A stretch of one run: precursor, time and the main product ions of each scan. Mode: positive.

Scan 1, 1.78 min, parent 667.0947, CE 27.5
| m/z | rel. int. |
|---|---|
| 375.0114 | 100 |
| 315.0807 | 28 |
| 89.0603 | 17 |
| 91.9499 | 17 |
| 165.8902 | 10 |
| 227.9052 | 9 |
| 122.0455 | 8 |
| 358.8932 | 8 |

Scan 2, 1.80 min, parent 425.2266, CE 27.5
| m/z | rel. int. |
|---|---|
| 91.9502 | 100 |
| 287.9893 | 59 |
| 272.0927 | 55 |
| 266.9236 | 51 |
| 76.9923 | 40 |

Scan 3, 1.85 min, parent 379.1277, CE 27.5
| m/z | rel. int. |
|---|---|
| 91.9513 | 100 |
| 252.7895 | 59 |
| 79.9773 | 47 |
| 113.9311 | 45 |

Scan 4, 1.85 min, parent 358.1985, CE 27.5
| m/z | rel. int. |
|---|---|
| 85.0286 | 100 |
| 91.9521 | 99 |
| 317.0558 | 96 |
| 99.0444 | 49 |
| 74.0602 | 32 |
| 145.0916 | 31 |
| 202.8490 | 30 |
| 143.0559 | 26 |

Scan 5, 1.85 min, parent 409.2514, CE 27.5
| m/z | rel. int. |
|---|---|
| 409.2573 | 100 |
| 91.9522 | 7 |
| 394.3367 | 2 |
| 244.8127 | 2 |
| 157.0794 | 2 |
| 201.1269 | 1 |
| 54.8924 | 1 |

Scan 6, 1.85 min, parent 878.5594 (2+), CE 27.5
| m/z | rel. int. |
|---|---|
| 133.0858 | 100 |
| 307.2643 | 57 |
| 1487.2632 | 41 |
| 662.5364 | 32 |
| 272.9341 | 31 |
| 238.0224 | 30 |
| 769.3997 | 30 |
| 353.6398 | 27 |
| 299.4891 | 27 |
| 177.1129 | 25 |
| 172.9954 | 21 |
| 145.0409 | 21 |
| 217.9570 | 20 |
| 190.5471 | 20 |

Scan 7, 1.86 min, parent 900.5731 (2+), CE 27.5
| m/z | rel. int. |
|---|---|
| 133.0860 | 100 |
| 1537.4091 | 74 |
| 1654.7300 | 65 |
| 307.2655 | 50 |
| 508.6007 | 44 |
| 344.6507 | 41 |
| 264.5788 | 40 |
| 327.7663 | 39 |

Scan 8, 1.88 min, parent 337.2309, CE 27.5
| m/z | rel. int. |
|---|---|
| 337.2352 | 100 |
| 204.0247 | 24 |
| 279.0575 | 13 |
| 203.0775 | 6 |
| 247.0672 | 5 |
| 233.0512 | 4 |
| 217.0575 | 4 |
| 91.9544 | 4 |
| 175.0453 | 3 |
| 132.0038 | 3 |
| 178.0095 | 3 |
| 325.2013 | 2 |
| 287.8237 | 2 |
| 275.6987 | 2 |

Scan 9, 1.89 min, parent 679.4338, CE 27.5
| m/z | rel. int. |
|---|---|
| 679.4413 | 100 |
| 91.9533 | 23 |
| 57.0340 | 11 |
| 89.0603 | 10 |
| 553.6439 | 9 |
| 522.7197 | 9 |
| 84.0295 | 8 |

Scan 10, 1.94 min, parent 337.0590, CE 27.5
| m/z | rel. int. |
|---|---|
| 337.0629 | 100 |
| 204.0254 | 23 |
| 279.0568 | 13 |
| 203.0775 | 11 |
| 221.0884 | 5 |
| 247.0676 | 5 |
| 132.0041 | 5 |
| 217.0568 | 4 |
| 138.0529 | 3 |
| 178.0093 | 3 |
| 233.0513 | 3 |
| 91.9524 | 3 |
| 175.0456 | 2 |
| 300.0159 | 2 |

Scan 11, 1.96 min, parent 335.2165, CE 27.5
| m/z | rel. int. |
|---|---|
| 335.2203 | 100 |

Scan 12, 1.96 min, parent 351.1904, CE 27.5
| m/z | rel. int. |
|---|---|
| 235.0407 | 100 |
| 91.9523 | 80 |
| 334.2838 | 74 |
| 346.9241 | 67 |
| 132.9241 | 55 |

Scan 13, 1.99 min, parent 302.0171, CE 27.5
| m/z | rel. int. |
|---|---|
| 112.1001 | 100 |
| 91.9501 | 55 |
| 217.0271 | 31 |
| 174.0089 | 18 |
| 179.1274 | 16 |
| 202.9113 | 14 |
| 128.8524 | 14 |
| 50.9500 | 12 |

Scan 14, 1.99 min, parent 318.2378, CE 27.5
| m/z | rel. int. |
|---|---|
| 318.2415 | 100 |
| 286.2141 | 2 |
| 91.9519 | 2 |
| 51.0417 | 2 |
| 112.0355 | 2 |

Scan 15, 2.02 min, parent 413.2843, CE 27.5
| m/z | rel. int. |
|---|---|
| 413.2890 | 100 |
| 353.0284 | 14 |
| 237.1071 | 13 |
| 91.9503 | 7 |
| 188.8023 | 3 |

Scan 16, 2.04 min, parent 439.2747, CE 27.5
| m/z | rel. int. |
|---|---|
| 219.1752 | 100 |
| 221.1115 | 30 |
| 439.2793 | 9 |

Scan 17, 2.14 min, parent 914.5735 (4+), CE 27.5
| m/z | rel. int. |
|---|---|
| 309.2795 | 100 |
| 283.1758 | 50 |
| 1654.1166 | 47 |
| 1152.1490 | 46 |
| 371.2262 | 45 |
| 680.6587 | 44 |
| 649.4169 | 42 |
| 409.4492 | 39 |
| 307.2625 | 37 |

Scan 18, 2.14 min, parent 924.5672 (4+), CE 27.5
| m/z | rel. int. |
|---|---|
| 309.2803 | 100 |
| 2025.0396 | 93 |
| 1555.0945 | 92 |
| 1166.2623 | 90 |
| 1290.4532 | 84 |
| 1545.8744 | 83 |
| 527.3450 | 83 |
| 607.0226 | 82 |
| 286.7878 | 70 |
| 751.4409 | 69 |
| 446.7486 | 65 |
| 382.9346 | 63 |

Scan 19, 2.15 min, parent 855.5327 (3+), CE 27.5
| m/z | rel. int. |
|---|---|
| 177.1126 | 100 |
| 309.2805 | 86 |
| 509.2883 | 80 |
| 1820.2402 | 63 |
| 2547.9253 | 61 |
| 283.1736 | 50 |
| 527.9393 | 46 |
| 276.0810 | 42 |
| 283.8952 | 40 |
| 282.1908 | 39 |

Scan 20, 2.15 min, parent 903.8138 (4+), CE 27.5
| m/z | rel. int. |
|---|---|
| 2978.3276 | 100 |
| 3214.7781 | 100 |
| 1950.0990 | 99 |
| 2740.1704 | 99 |
| 3162.0247 | 96 |
| 1631.4274 | 96 |
| 2131.6775 | 94 |
| 1369.1171 | 92 |
| 309.2787 | 86 |
| 802.9423 | 85 |
| 850.3397 | 83 |
| 292.0558 | 68 |
| 307.2631 | 66 |

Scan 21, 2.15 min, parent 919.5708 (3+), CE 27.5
| m/z | rel. int. |
|---|---|
| 509.3875 | 100 |
| 1001.3618 | 92 |
| 697.6992 | 91 |
| 1764.3206 | 88 |
| 415.2542 | 72 |
| 240.1461 | 66 |
| 208.2831 | 61 |

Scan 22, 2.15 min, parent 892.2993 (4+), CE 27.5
| m/z | rel. int. |
|---|---|
| 309.2797 | 100 |
| 2557.3691 | 63 |
| 307.2643 | 57 |
| 2409.5933 | 55 |
| 1592.1663 | 45 |
| 276.8914 | 30 |
| 283.1732 | 28 |

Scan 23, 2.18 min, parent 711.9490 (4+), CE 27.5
| m/z | rel. int. |
|---|---|
| 1865.1736 | 100 |
| 1712.3485 | 93 |
| 1208.4890 | 86 |
| 1220.7725 | 82 |
| 535.2755 | 71 |
| 281.2487 | 69 |
| 362.9661 | 68 |
| 339.4328 | 66 |
| 482.0433 | 65 |
| 249.9847 | 60 |
| 277.0534 | 57 |
| 243.2079 | 56 |
| 225.0252 | 53 |
| 264.1045 | 52 |

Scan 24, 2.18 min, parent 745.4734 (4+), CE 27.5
| m/z | rel. int. |
|---|---|
| 1069.2788 | 100 |
| 2950.3132 | 97 |
| 1285.5433 | 96 |
| 572.9436 | 73 |
| 607.6582 | 68 |
| 425.1304 | 63 |
| 259.7182 | 63 |

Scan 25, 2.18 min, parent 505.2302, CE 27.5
| m/z | rel. int. |
|---|---|
| 505.2345 | 100 |
| 146.9819 | 79 |
| 91.9526 | 23 |
| 357.8767 | 13 |
| 230.8988 | 10 |
| 164.1764 | 10 |
| 260.1754 | 9 |

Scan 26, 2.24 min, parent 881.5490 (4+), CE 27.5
| m/z | rel. int. |
|---|---|
| 309.2795 | 100 |
| 3358.5215 | 80 |
| 2500.6504 | 70 |
| 1947.1768 | 68 |
| 1400.9397 | 65 |
| 510.8330 | 57 |
| 582.6494 | 57 |
| 387.8535 | 55 |
| 836.3982 | 52 |
| 402.9993 | 50 |
| 303.1906 | 45 |

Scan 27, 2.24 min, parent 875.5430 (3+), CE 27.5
| m/z | rel. int. |
|---|---|
| 281.2483 | 100 |
| 2495.9922 | 66 |
| 1824.1041 | 55 |
| 2400.7485 | 53 |
| 494.3553 | 45 |
| 409.7602 | 41 |
| 374.2675 | 39 |
| 368.1222 | 37 |
| 343.8591 | 37 |
| 489.5199 | 34 |

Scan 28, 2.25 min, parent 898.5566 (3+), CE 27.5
| m/z | rel. int. |
|---|---|
| 877.8269 | 100 |
| 283.1758 | 83 |
| 309.2798 | 81 |
| 510.5420 | 81 |
| 307.2646 | 80 |
| 888.5782 | 76 |
| 481.2391 | 70 |
| 361.3237 | 61 |
| 211.6103 | 56 |
| 188.5213 | 51 |

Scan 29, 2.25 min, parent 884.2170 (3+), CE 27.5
| m/z | rel. int. |
|---|---|
| 309.2788 | 100 |
| 307.2640 | 88 |
| 1157.9348 | 73 |
| 554.9255 | 65 |
| 327.2017 | 63 |
| 238.9953 | 45 |
| 400.1090 | 45 |

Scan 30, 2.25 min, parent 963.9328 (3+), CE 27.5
| m/z | rel. int. |
|---|---|
| 281.2479 | 100 |
| 1270.4186 | 90 |
| 1399.9961 | 88 |
| 575.8535 | 85 |
| 399.7760 | 66 |
| 214.5917 | 58 |
| 240.4921 | 57 |

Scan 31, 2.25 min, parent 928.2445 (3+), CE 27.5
| m/z | rel. int. |
|---|---|
| 2420.2051 | 100 |
| 1074.6796 | 96 |
| 1689.1174 | 95 |
| 551.1739 | 94 |
| 2569.6350 | 92 |
| 1679.6002 | 90 |
| 1843.6466 | 83 |
| 972.5911 | 76 |
| 309.2796 | 62 |
| 489.7727 | 59 |
| 286.1856 | 58 |

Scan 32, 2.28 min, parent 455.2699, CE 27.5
| m/z | rel. int. |
|---|---|
| 219.1752 | 100 |
| 120.0813 | 25 |
| 237.1064 | 18 |
| 455.2741 | 9 |

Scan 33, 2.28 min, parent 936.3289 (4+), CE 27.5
| m/z | rel. int. |
|---|---|
| 309.2804 | 100 |
| 2148.8752 | 34 |
| 979.4556 | 30 |
| 1760.7313 | 29 |
| 468.3148 | 28 |
| 725.6872 | 27 |
| 325.9910 | 25 |
| 281.8622 | 23 |
| 422.5142 | 21 |

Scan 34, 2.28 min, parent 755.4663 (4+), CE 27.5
| m/z | rel. int. |
|---|---|
| 755.4738 | 100 |
| 2703.4226 | 9 |
| 1960.1262 | 8 |
| 1797.7241 | 8 |
| 1188.6725 | 8 |
| 1446.5338 | 7 |
| 307.2657 | 7 |
| 309.2790 | 6 |
| 452.8730 | 6 |
| 459.2818 | 6 |
| 556.1517 | 5 |

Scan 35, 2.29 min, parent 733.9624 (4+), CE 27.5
| m/z | rel. int. |
|---|---|
| 309.2799 | 100 |
| 2810.4541 | 71 |
| 765.9429 | 65 |
| 281.2483 | 64 |
| 307.2662 | 53 |
| 736.4476 | 52 |
| 375.7173 | 49 |
| 286.9876 | 49 |
| 285.2653 | 44 |
| 213.0913 | 35 |

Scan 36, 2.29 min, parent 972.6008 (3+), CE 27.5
| m/z | rel. int. |
|---|---|
| 1650.7009 | 100 |
| 307.2654 | 97 |
| 1852.4034 | 97 |
| 2570.1729 | 94 |
| 1921.3604 | 91 |
| 1337.4753 | 87 |
| 1156.8009 | 77 |
| 779.6389 | 77 |
| 779.4924 | 75 |
| 204.1213 | 60 |
| 409.3061 | 59 |

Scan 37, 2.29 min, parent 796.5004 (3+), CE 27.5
| m/z | rel. int. |
|---|---|
| 309.2800 | 100 |
| 177.1125 | 45 |
| 281.2493 | 27 |
| 307.2645 | 27 |
| 926.8790 | 26 |
| 869.5371 | 25 |
| 709.9998 | 24 |
| 356.1884 | 22 |
| 453.7273 | 20 |
| 416.0979 | 20 |

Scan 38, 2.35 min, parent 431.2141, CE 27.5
| m/z | rel. int. |
|---|---|
| 431.2174 | 100 |
| 146.9825 | 62 |
| 285.2433 | 35 |
| 91.9516 | 20 |
| 413.2990 | 16 |
| 328.2040 | 11 |
| 408.0517 | 10 |
| 79.0539 | 9 |

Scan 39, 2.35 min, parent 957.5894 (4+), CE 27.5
| m/z | rel. int. |
|---|---|
| 590.3242 | 100 |
| 531.2518 | 83 |
| 307.2649 | 49 |
| 490.2937 | 39 |
| 309.2799 | 38 |
| 913.3240 | 36 |
| 3457.2512 | 26 |
| 3454.9822 | 25 |
| 2554.0991 | 24 |
| 2477.4187 | 23 |
| 315.0813 | 23 |
| 371.2267 | 18 |
| 494.8410 | 16 |

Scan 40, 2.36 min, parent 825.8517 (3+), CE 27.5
| m/z | rel. int. |
|---|---|
| 309.2796 | 100 |
| 177.1126 | 41 |
| 307.2641 | 33 |
| 281.2481 | 18 |
| 734.8355 | 17 |
| 836.1243 | 16 |
| 371.2240 | 15 |
| 262.2943 | 15 |
| 189.3951 | 14 |
| 287.1498 | 12 |
| 179.6778 | 11 |
| 173.0515 | 10 |

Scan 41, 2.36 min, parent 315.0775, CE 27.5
| m/z | rel. int. |
|---|---|
| 315.0807 | 100 |
| 182.0431 | 7 |
| 257.0758 | 5 |
| 91.9510 | 4 |
| 220.1799 | 1 |
| 299.9273 | 1 |
| 65.0647 | 1 |

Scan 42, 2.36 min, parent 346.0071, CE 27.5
| m/z | rel. int. |
|---|---|
| 302.0307 | 100 |
| 91.9514 | 56 |
| 232.0607 | 36 |
| 103.0392 | 29 |

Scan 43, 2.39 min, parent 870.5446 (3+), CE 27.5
| m/z | rel. int. |
|---|---|
| 309.2800 | 100 |
| 307.2648 | 28 |
| 310.2815 | 21 |
| 371.2279 | 16 |
| 2464.6631 | 16 |
| 2611.3083 | 15 |
| 1490.3718 | 14 |
| 415.2560 | 13 |
| 199.0966 | 12 |
| 283.2626 | 12 |
| 308.2670 | 12 |
| 195.1232 | 11 |
| 239.1505 | 10 |
| 226.7576 | 9 |

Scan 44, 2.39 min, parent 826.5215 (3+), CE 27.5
| m/z | rel. int. |
|---|---|
| 309.2794 | 100 |
| 177.1123 | 56 |
| 307.2647 | 27 |
| 310.2820 | 23 |
| 281.2477 | 22 |
| 283.1761 | 18 |
| 239.1491 | 18 |
| 331.1766 | 18 |
| 283.2639 | 17 |
| 1229.7931 | 17 |
| 195.1232 | 16 |
| 714.7703 | 15 |
| 531.4772 | 15 |
| 346.2383 | 14 |

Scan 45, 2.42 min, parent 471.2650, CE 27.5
| m/z | rel. int. |
|---|---|
| 91.9519 | 100 |
| 397.1965 | 93 |
| 235.0911 | 80 |
| 251.0859 | 76 |
| 252.0943 | 67 |
| 104.1073 | 50 |
| 136.0756 | 45 |
| 135.0688 | 43 |
| 186.0779 | 42 |
| 261.2669 | 40 |
| 185.0777 | 37 |
| 441.9452 | 36 |
| 82.0417 | 34 |
| 121.0566 | 33 |

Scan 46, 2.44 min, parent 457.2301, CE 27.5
| m/z | rel. int. |
|---|---|
| 457.2334 | 100 |
| 146.9821 | 54 |
| 311.2587 | 27 |
| 91.9526 | 17 |
| 428.2070 | 10 |
| 70.9594 | 8 |
| 62.9962 | 8 |
| 123.0703 | 7 |

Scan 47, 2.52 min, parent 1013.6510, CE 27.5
| m/z | rel. int. |
|---|---|
| 184.0740 | 100 |
| 104.1073 | 25 |
| 494.3256 | 16 |
| 520.3438 | 4 |
| 476.3153 | 4 |
| 86.0965 | 4 |

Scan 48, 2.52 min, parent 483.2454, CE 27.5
| m/z | rel. int. |
|---|---|
| 184.0741 | 100 |
| 146.9823 | 30 |
| 185.0777 | 28 |
| 337.2756 | 11 |
| 91.9512 | 6 |
| 483.2486 | 4 |
| 86.0969 | 4 |
| 104.1073 | 3 |

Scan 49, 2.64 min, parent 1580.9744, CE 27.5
| m/z | rel. int. |
|---|---|
| 483.2500 | 100 |
| 542.3237 | 71 |
| 146.9823 | 6 |

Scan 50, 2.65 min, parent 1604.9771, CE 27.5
| m/z | rel. int. |
|---|---|
| 483.2495 | 100 |
| 542.3228 | 65 |
| 507.2494 | 58 |
| 566.3246 | 30 |
| 146.9818 | 7 |
| 542.3986 | 4 |
| 534.3593 | 4 |
| 483.3158 | 4 |
| 548.5806 | 3 |
| 560.0051 | 3 |
| 413.1093 | 3 |

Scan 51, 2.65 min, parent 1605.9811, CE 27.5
| m/z | rel. int. |
|---|---|
| 483.2497 | 100 |
| 542.3236 | 69 |
| 507.2496 | 55 |
| 484.2529 | 28 |
| 566.3251 | 28 |
| 543.3277 | 27 |
| 508.2531 | 16 |
| 567.3312 | 10 |
| 146.9817 | 9 |
| 483.3178 | 5 |
| 1291.8818 | 4 |
| 969.9962 | 4 |
| 809.0901 | 3 |

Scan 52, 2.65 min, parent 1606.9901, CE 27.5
| m/z | rel. int. |
|---|---|
| 483.2492 | 100 |
| 542.3248 | 56 |
| 507.2505 | 47 |
| 484.2540 | 42 |
| 508.2514 | 30 |
| 184.0746 | 27 |
| 543.3265 | 23 |
| 566.3265 | 21 |
| 544.3403 | 21 |
| 567.3307 | 17 |
| 520.3437 | 15 |
| 485.2611 | 14 |
| 146.9818 | 7 |
| 1537.5519 | 7 |

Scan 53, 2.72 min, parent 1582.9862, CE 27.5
| m/z | rel. int. |
|---|---|
| 483.2498 | 100 |
| 542.3236 | 63 |
| 484.2535 | 52 |
| 543.3276 | 43 |
| 544.3324 | 16 |
| 485.2535 | 14 |
| 520.3397 | 13 |
| 184.0740 | 13 |
| 146.9815 | 6 |
| 542.4012 | 5 |
| 484.3174 | 4 |
| 534.3544 | 4 |

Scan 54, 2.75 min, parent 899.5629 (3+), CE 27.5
| m/z | rel. int. |
|---|---|
| 309.2797 | 100 |
| 310.2819 | 20 |
| 283.1767 | 9 |
| 327.2034 | 7 |
| 239.1505 | 6 |
| 371.2309 | 6 |
| 307.2650 | 6 |
| 419.2310 | 6 |
| 221.1398 | 5 |
| 287.1511 | 5 |
| 331.1761 | 5 |
| 283.2647 | 5 |
| 195.1237 | 4 |
| 507.2868 | 3 |

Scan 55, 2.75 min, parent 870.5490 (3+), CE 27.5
| m/z | rel. int. |
|---|---|
| 309.2797 | 100 |
| 310.2828 | 24 |
| 283.1762 | 10 |
| 239.1496 | 10 |
| 307.2640 | 9 |
| 327.2031 | 8 |
| 283.2641 | 7 |
| 195.1227 | 7 |
| 221.1386 | 6 |
| 199.0973 | 5 |
| 459.2823 | 5 |
| 243.1243 | 4 |
| 371.2288 | 4 |
| 551.3130 | 4 |

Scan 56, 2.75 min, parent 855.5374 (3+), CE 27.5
| m/z | rel. int. |
|---|---|
| 309.2797 | 100 |
| 177.1129 | 25 |
| 310.2839 | 16 |
| 239.1499 | 8 |
| 307.2652 | 8 |
| 371.2298 | 8 |
| 327.2033 | 7 |
| 283.1776 | 6 |
| 221.1392 | 5 |
| 415.2564 | 5 |
| 283.2646 | 5 |
| 509.0257 | 4 |
| 375.2038 | 4 |
| 287.1491 | 4 |

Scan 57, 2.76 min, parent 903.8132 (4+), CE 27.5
| m/z | rel. int. |
|---|---|
| 309.2801 | 100 |
| 310.2841 | 16 |
| 283.1769 | 12 |
| 520.3432 | 11 |
| 371.2296 | 10 |
| 1149.5649 | 10 |
| 860.0955 | 9 |
| 327.2012 | 8 |
| 415.2533 | 8 |
| 952.3436 | 8 |
| 531.5529 | 8 |
| 560.5583 | 7 |
| 262.9107 | 6 |
| 580.7108 | 6 |

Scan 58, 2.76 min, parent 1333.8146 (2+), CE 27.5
| m/z | rel. int. |
|---|---|
| 483.2495 | 100 |
| 542.3230 | 97 |
| 507.2528 | 22 |
| 543.3300 | 21 |
| 566.3252 | 19 |
| 484.2546 | 13 |
| 1520.6705 | 11 |
| 1721.9160 | 11 |
| 766.9957 | 10 |
| 416.4188 | 9 |
| 346.1628 | 9 |
| 343.0463 | 8 |
| 330.2744 | 7 |
| 284.4512 | 7 |

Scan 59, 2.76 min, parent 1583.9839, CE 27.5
| m/z | rel. int. |
|---|---|
| 483.2491 | 100 |
| 542.3228 | 57 |
| 484.2551 | 49 |
| 543.3300 | 47 |
| 485.2546 | 23 |
| 1298.4133 | 18 |
| 1337.9299 | 17 |
| 544.3405 | 16 |
| 502.3466 | 15 |
| 184.0738 | 14 |
| 471.4393 | 13 |
| 289.3236 | 13 |
| 340.0158 | 13 |
| 426.8560 | 12 |

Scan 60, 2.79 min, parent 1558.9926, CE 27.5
| m/z | rel. int. |
|---|---|
| 483.2493 | 100 |
| 520.3373 | 97 |
| 184.0732 | 87 |
| 999.1531 | 81 |
| 1167.2900 | 78 |
| 363.1447 | 66 |
| 1318.1051 | 63 |
| 866.9203 | 61 |
| 774.8303 | 60 |
| 879.1329 | 59 |
| 685.3704 | 59 |
| 289.0091 | 48 |
| 201.8578 | 43 |
| 122.7703 | 31 |

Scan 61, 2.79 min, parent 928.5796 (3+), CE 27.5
| m/z | rel. int. |
|---|---|
| 309.2796 | 100 |
| 283.1768 | 7 |
| 239.1497 | 7 |
| 310.2849 | 6 |
| 307.2648 | 6 |
| 327.2032 | 5 |
| 371.2304 | 5 |
| 2718.1545 | 5 |
| 507.2861 | 4 |
| 1781.9435 | 4 |
| 221.1391 | 4 |
| 199.0969 | 4 |
| 911.2451 | 3 |
| 415.2574 | 3 |

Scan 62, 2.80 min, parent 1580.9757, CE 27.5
| m/z | rel. int. |
|---|---|
| 483.2493 | 100 |
| 542.3237 | 72 |
| 484.2549 | 33 |
| 543.3269 | 25 |
| 1370.3992 | 18 |
| 1279.7557 | 16 |
| 718.6844 | 14 |
| 1524.8923 | 13 |
| 286.6167 | 12 |
| 304.2178 | 12 |
| 336.1954 | 10 |
| 168.6368 | 8 |
| 113.9382 | 8 |
| 127.0696 | 7 |

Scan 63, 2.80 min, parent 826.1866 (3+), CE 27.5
| m/z | rel. int. |
|---|---|
| 309.2797 | 100 |
| 177.1127 | 26 |
| 310.2839 | 17 |
| 307.2648 | 12 |
| 283.1758 | 10 |
| 239.1492 | 8 |
| 327.2029 | 6 |
| 221.1392 | 6 |
| 281.2490 | 6 |
| 283.2638 | 6 |
| 415.2547 | 5 |
| 175.0966 | 5 |
| 195.1232 | 5 |
| 287.1497 | 5 |

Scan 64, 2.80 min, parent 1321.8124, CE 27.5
| m/z | rel. int. |
|---|---|
| 104.1073 | 100 |
| 483.2495 | 61 |
| 91.9503 | 28 |
| 542.3234 | 27 |
| 645.5280 | 11 |
| 103.0772 | 11 |
| 333.3463 | 10 |
| 498.9886 | 10 |
| 156.1325 | 9 |

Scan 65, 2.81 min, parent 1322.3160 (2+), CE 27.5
| m/z | rel. int. |
|---|---|
| 483.2521 | 100 |
| 542.3247 | 51 |
| 2370.9297 | 44 |
| 1035.7037 | 39 |
| 349.0201 | 35 |
| 645.0300 | 35 |
| 414.2581 | 31 |
| 378.5511 | 29 |
| 252.4460 | 28 |
| 265.7408 | 27 |
| 193.0374 | 26 |
| 251.5622 | 25 |
| 245.5818 | 24 |

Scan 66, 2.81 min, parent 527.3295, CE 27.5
| m/z | rel. int. |
|---|---|
| 527.3316 | 100 |
| 104.1075 | 89 |
| 91.9501 | 84 |
| 184.0736 | 67 |
| 86.0968 | 66 |
| 61.0097 | 27 |

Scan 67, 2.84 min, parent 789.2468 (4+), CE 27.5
| m/z | rel. int. |
|---|---|
| 309.2797 | 100 |
| 310.2827 | 13 |
| 327.2025 | 8 |
| 283.2642 | 7 |
| 283.1765 | 7 |
| 239.1499 | 6 |
| 415.2543 | 6 |
| 221.1387 | 5 |
| 507.2784 | 4 |
| 459.2832 | 4 |
| 2964.9866 | 4 |
| 371.2300 | 3 |
| 331.1760 | 3 |
| 265.2540 | 3 |

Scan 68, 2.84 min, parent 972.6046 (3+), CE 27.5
| m/z | rel. int. |
|---|---|
| 309.2795 | 100 |
| 310.2826 | 11 |
| 283.1761 | 7 |
| 327.2026 | 6 |
| 1203.2745 | 5 |
| 459.2502 | 4 |
| 443.2893 | 4 |
| 331.1761 | 4 |
| 376.5790 | 4 |
| 411.2689 | 4 |

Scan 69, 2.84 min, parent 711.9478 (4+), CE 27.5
| m/z | rel. int. |
|---|---|
| 309.2792 | 100 |
| 307.2653 | 21 |
| 2647.5815 | 13 |
| 221.1392 | 12 |
| 310.2828 | 12 |
| 2651.8757 | 10 |
| 283.1770 | 8 |
| 1426.4940 | 8 |
| 371.2318 | 8 |
| 1049.4915 | 7 |
| 1134.3328 | 7 |
| 532.3596 | 6 |
| 236.1902 | 5 |
| 250.7624 | 5 |

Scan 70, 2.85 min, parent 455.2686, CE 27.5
| m/z | rel. int. |
|---|---|
| 399.2112 | 100 |
| 235.0906 | 88 |
| 236.0985 | 72 |
| 203.1185 | 56 |
| 120.0812 | 37 |
| 85.0525 | 24 |
| 152.0533 | 20 |
| 146.0603 | 18 |
| 189.1030 | 12 |
| 237.1068 | 9 |
| 91.9507 | 7 |
| 90.0374 | 6 |
| 455.2735 | 6 |
| 175.0875 | 6 |

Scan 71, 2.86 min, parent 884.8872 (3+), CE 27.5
| m/z | rel. int. |
|---|---|
| 309.2796 | 100 |
| 310.2829 | 16 |
| 283.1762 | 8 |
| 327.2002 | 7 |
| 518.3256 | 6 |
| 239.1499 | 5 |
| 371.2292 | 4 |
| 287.1498 | 4 |
| 243.1237 | 4 |
| 415.2579 | 4 |
| 283.2636 | 3 |
| 221.1391 | 3 |
| 195.1229 | 3 |
| 419.2321 | 3 |

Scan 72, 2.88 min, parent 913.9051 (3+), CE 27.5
| m/z | rel. int. |
|---|---|
| 309.2796 | 100 |
| 310.2827 | 15 |
| 307.2642 | 11 |
| 283.1762 | 8 |
| 327.2023 | 6 |
| 415.2555 | 5 |
| 371.2294 | 5 |
| 239.1492 | 5 |
| 221.1385 | 4 |
| 287.1496 | 4 |
| 375.2036 | 4 |
| 419.2288 | 4 |
| 331.1776 | 3 |

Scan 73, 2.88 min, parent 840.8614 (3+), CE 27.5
| m/z | rel. int. |
|---|---|
| 309.2796 | 100 |
| 177.1127 | 22 |
| 310.2832 | 17 |
| 184.0737 | 10 |
| 283.1762 | 8 |
| 283.2637 | 8 |
| 239.1495 | 7 |
| 327.2023 | 7 |
| 371.2290 | 6 |
| 195.1231 | 6 |
| 221.1393 | 5 |
| 287.1491 | 5 |
| 175.0969 | 4 |
| 375.2039 | 4 |

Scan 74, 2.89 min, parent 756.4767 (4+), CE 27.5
| m/z | rel. int. |
|---|---|
| 309.2795 | 100 |
| 310.2836 | 25 |
| 283.2646 | 7 |
| 283.1758 | 5 |
| 331.1767 | 5 |
| 221.1393 | 5 |
| 327.2024 | 4 |
| 243.1234 | 4 |
| 375.2003 | 4 |
| 2644.6738 | 4 |
| 371.2274 | 4 |
| 239.1516 | 4 |
| 419.2332 | 4 |
| 415.2562 | 3 |

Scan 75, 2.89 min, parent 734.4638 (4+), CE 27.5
| m/z | rel. int. |
|---|---|
| 309.2793 | 100 |
| 310.2819 | 22 |
| 283.2639 | 13 |
| 283.1746 | 9 |
| 2142.9707 | 5 |
| 371.2277 | 5 |
| 239.1490 | 4 |
| 330.5532 | 4 |
| 968.7761 | 4 |
| 221.1384 | 4 |
| 419.2321 | 4 |
| 397.2332 | 3 |
| 308.5365 | 3 |
| 287.1510 | 3 |

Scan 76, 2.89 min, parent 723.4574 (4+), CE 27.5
| m/z | rel. int. |
|---|---|
| 309.2797 | 100 |
| 310.2844 | 20 |
| 283.2629 | 19 |
| 239.1507 | 10 |
| 327.2024 | 5 |
| 309.3143 | 5 |
| 968.9984 | 5 |
| 243.1246 | 5 |
| 1121.3215 | 5 |
| 761.3489 | 4 |
| 733.2755 | 4 |
| 1017.6052 | 4 |
| 768.0837 | 4 |
| 221.1398 | 4 |

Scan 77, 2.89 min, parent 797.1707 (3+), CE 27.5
| m/z | rel. int. |
|---|---|
| 309.2795 | 100 |
| 310.2833 | 31 |
| 177.1123 | 22 |
| 283.2634 | 17 |
| 239.1500 | 8 |
| 283.1754 | 6 |
| 199.0967 | 6 |
| 243.1226 | 5 |
| 2021.2332 | 5 |
| 175.0972 | 5 |
| 375.2025 | 5 |
| 327.2005 | 4 |
| 419.2292 | 4 |
| 195.1230 | 4 |

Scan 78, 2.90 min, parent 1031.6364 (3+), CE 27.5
| m/z | rel. int. |
|---|---|
| 309.2803 | 100 |
| 536.2975 | 59 |
| 535.3001 | 40 |
| 476.2299 | 38 |
| 477.2259 | 32 |
| 534.2998 | 23 |
| 475.2261 | 17 |
| 310.2839 | 16 |
| 2218.7600 | 12 |
| 652.4949 | 10 |
| 705.0847 | 8 |
| 752.9052 | 8 |
| 460.0627 | 8 |
| 349.2809 | 7 |

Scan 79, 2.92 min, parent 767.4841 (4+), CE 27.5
| m/z | rel. int. |
|---|---|
| 309.2795 | 100 |
| 310.2829 | 22 |
| 283.2637 | 8 |
| 239.1497 | 6 |
| 283.1762 | 6 |
| 327.2022 | 6 |
| 221.1385 | 5 |
| 371.2315 | 5 |
| 375.2035 | 4 |
| 415.2554 | 4 |
| 287.1495 | 4 |
| 265.2537 | 3 |
| 243.1235 | 3 |

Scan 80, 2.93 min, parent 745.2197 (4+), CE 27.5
| m/z | rel. int. |
|---|---|
| 309.2795 | 100 |
| 310.2834 | 17 |
| 283.2638 | 8 |
| 327.2034 | 7 |
| 239.1503 | 7 |
| 283.1764 | 6 |
| 221.1389 | 5 |
| 265.2502 | 5 |
| 371.2281 | 4 |
| 595.3460 | 4 |
| 331.1781 | 4 |
| 463.2559 | 3 |
| 574.6406 | 3 |
| 320.6064 | 3 |

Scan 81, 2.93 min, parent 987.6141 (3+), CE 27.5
| m/z | rel. int. |
|---|---|
| 309.2796 | 100 |
| 310.2823 | 16 |
| 371.2271 | 5 |
| 283.1753 | 4 |
| 327.2034 | 4 |
| 2572.7583 | 3 |
| 1409.4473 | 3 |

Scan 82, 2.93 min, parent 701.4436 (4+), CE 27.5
| m/z | rel. int. |
|---|---|
| 309.2793 | 100 |
| 283.2639 | 34 |
| 310.2831 | 26 |
| 510.7471 | 19 |
| 518.3261 | 14 |
| 1113.1632 | 12 |
| 802.1313 | 10 |
| 239.1493 | 10 |
| 381.6376 | 9 |
| 284.2682 | 8 |
| 221.1389 | 8 |
| 243.1253 | 8 |
| 239.5476 | 7 |

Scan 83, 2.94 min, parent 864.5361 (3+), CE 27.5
| m/z | rel. int. |
|---|---|
| 309.2797 | 100 |
| 184.0739 | 30 |
| 310.2818 | 14 |
| 283.1768 | 6 |
| 239.1508 | 6 |
| 327.2047 | 5 |
| 331.1776 | 5 |
| 309.3148 | 5 |
| 497.3456 | 4 |
| 283.2639 | 4 |
| 221.1397 | 3 |
| 375.2072 | 3 |
| 371.2285 | 3 |
| 496.3406 | 3 |

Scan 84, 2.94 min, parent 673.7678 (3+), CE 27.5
| m/z | rel. int. |
|---|---|
| 307.2641 | 100 |
| 177.1124 | 67 |
| 309.2792 | 32 |
| 1187.2771 | 26 |
| 327.2061 | 25 |
| 1724.7812 | 20 |
| 413.6617 | 18 |
| 291.5486 | 15 |
| 342.4015 | 15 |
| 195.1224 | 14 |
| 155.0709 | 13 |
| 241.1129 | 13 |
| 181.1107 | 11 |

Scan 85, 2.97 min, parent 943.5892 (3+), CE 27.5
| m/z | rel. int. |
|---|---|
| 309.2796 | 100 |
| 310.2832 | 16 |
| 327.2020 | 5 |
| 283.1764 | 5 |
| 239.1483 | 5 |
| 371.2287 | 4 |
| 221.1388 | 4 |
| 415.2566 | 3 |

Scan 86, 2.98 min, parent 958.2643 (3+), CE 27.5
| m/z | rel. int. |
|---|---|
| 309.2797 | 100 |
| 310.2835 | 13 |
| 307.2638 | 12 |
| 283.1762 | 6 |
| 327.2027 | 5 |
| 371.2290 | 5 |
| 419.2286 | 4 |
| 199.0970 | 4 |
| 415.2557 | 4 |
| 239.1496 | 3 |
| 507.2821 | 3 |

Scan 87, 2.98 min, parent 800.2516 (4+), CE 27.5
| m/z | rel. int. |
|---|---|
| 309.2798 | 100 |
| 310.2829 | 18 |
| 327.2019 | 7 |
| 283.1766 | 7 |
| 503.3106 | 5 |
| 239.1490 | 5 |
| 221.1387 | 5 |
| 463.2547 | 5 |
| 375.2031 | 4 |
| 1208.9470 | 4 |
| 1033.2314 | 4 |
| 2577.3406 | 4 |
| 415.2533 | 4 |
| 993.7330 | 4 |

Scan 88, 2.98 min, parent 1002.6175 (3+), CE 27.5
| m/z | rel. int. |
|---|---|
| 309.2795 | 100 |
| 310.2834 | 19 |
| 307.2632 | 9 |
| 283.1752 | 6 |
| 1691.9541 | 5 |
| 518.3209 | 5 |
| 779.2709 | 4 |
| 463.2562 | 4 |
| 1068.8839 | 4 |
| 415.2517 | 4 |
| 511.1151 | 4 |
| 480.7117 | 4 |
| 682.9105 | 4 |
| 462.3076 | 4 |

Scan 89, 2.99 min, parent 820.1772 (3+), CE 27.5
| m/z | rel. int. |
|---|---|
| 309.2795 | 100 |
| 177.1126 | 18 |
| 310.2838 | 9 |
| 239.1496 | 8 |
| 327.2022 | 7 |
| 283.1754 | 6 |
| 221.1389 | 5 |
| 195.1231 | 5 |
| 371.2267 | 4 |
| 175.0965 | 4 |
| 1361.5103 | 4 |
| 199.0976 | 4 |
| 961.9560 | 4 |
| 809.0503 | 4 |

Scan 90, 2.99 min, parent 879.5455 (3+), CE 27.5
| m/z | rel. int. |
|---|---|
| 309.2797 | 100 |
| 310.2824 | 23 |
| 283.1772 | 9 |
| 327.2037 | 8 |
| 239.1505 | 6 |
| 283.2649 | 5 |
| 184.0737 | 4 |
| 221.1394 | 4 |
| 287.1505 | 3 |
| 371.2300 | 3 |
| 269.1400 | 3 |
| 415.2616 | 3 |
| 311.2878 | 3 |
| 195.1242 | 3 |

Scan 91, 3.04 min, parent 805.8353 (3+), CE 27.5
| m/z | rel. int. |
|---|---|
| 309.2795 | 100 |
| 177.1128 | 20 |
| 310.2839 | 14 |
| 239.1492 | 7 |
| 327.2024 | 7 |
| 287.1496 | 6 |
| 283.1759 | 5 |
| 175.0972 | 5 |
| 331.1761 | 5 |
| 419.2269 | 4 |
| 283.2639 | 4 |
| 195.1228 | 4 |
| 177.1263 | 4 |
| 243.1222 | 3 |

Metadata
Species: Mus musculus
MS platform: Thermo Q Exactive Orbitrap
Material: blood plasma
Treatment: dimethyl fumarate
Medium: control diet
Run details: diet: ctrl; chromatography: Reversed phase; Thermo Acclaim C30 (150 x 2.1mm,3um); sample source: Plasma
Study: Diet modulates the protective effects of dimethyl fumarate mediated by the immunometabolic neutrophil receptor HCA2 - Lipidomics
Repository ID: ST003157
